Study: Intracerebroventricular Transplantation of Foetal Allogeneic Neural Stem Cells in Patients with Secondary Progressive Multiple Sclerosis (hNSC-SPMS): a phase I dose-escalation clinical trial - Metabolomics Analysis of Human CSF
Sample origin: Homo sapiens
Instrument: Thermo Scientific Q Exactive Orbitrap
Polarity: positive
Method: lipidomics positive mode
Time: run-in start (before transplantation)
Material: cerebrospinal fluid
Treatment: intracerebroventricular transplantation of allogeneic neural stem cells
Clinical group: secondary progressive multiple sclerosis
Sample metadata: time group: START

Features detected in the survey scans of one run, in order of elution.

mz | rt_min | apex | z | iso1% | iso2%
240.232 | 4.17 | 1.3e4 | - | - | -
329.175 | 4.17 | 1.3e4 | - | - | -
205.004 | 4.19 | 4.2e4 | - | - | -
201.072 | 4.21 | 2.8e4 | - | - | -
528.323 | 4.21 | 1.9e4 | - | - | -
768.411 | 4.21 | 1.7e4 | - | - | -
343.295 | 4.21 | 1.5e4 | - | - | -
527.186 | 4.23 | 2.3e4 | - | - | -
359.185 | 4.23 | 1.6e4 | - | - | -
416.036 | 4.23 | 1.1e4 | - | - | -
340.358 | 4.25 | 1.6e4 | - | - | -
203.063 | 4.25 | 1.5e4 | - | - | -
195.054 | 4.25 | 1.3e4 | - | - | -
430.259 | 4.28 | 4.0e4 | - | - | -
346.101 | 4.28 | 1.9e4 | - | - | -
526.191 | 4.28 | 1.8e4 | - | - | -
252.167 | 4.30 | 4.2e4 | - | - | -
170.173 | 4.30 | 3.1e4 | - | - | -
431.069 | 4.30 | 1.5e4 | - | - | -
261.130 | 4.30 | 1.3e4 | - | - | -
523.096 | 4.30 | 1.3e4 | - | - | -
198.205 | 4.32 | 1.1e5 | - | - | -
220.103 | 4.32 | 5.6e4 | - | - | -
213.056 | 4.32 | 1.8e4 | - | - | -
203.034 | 4.32 | 1.7e4 | - | - | -
503.108 | 4.32 | 1.6e4 | - | - | -
497.154 | 4.32 | 1.4e4 | - | - | -
245.186 | 4.34 | 1.5e4 | - | - | -
225.196 | 4.36 | 5.5e4 | - | - | -
238.105 | 4.36 | 3.8e4 | - | - | -
231.068 | 4.36 | 1.8e4 | - | - | -
154.097 | 4.36 | 1.6e4 | - | - | -
169.134 | 4.36 | 1.5e4 | - | - | -
154.123 | 4.36 | 1.4e4 | - | - | -
262.150 | 4.38 | 2.2e5 | - | - | -
435.142 | 4.38 | 1.6e5 | - | - | -
141.139 | 4.38 | 1.0e5 | - | - | -
477.189 | 4.38 | 7.6e4 | 1 | 38 | 44
203.093 | 4.38 | 3.9e4 | - | - | -
417.131 | 4.38 | 3.7e4 | - | - | -
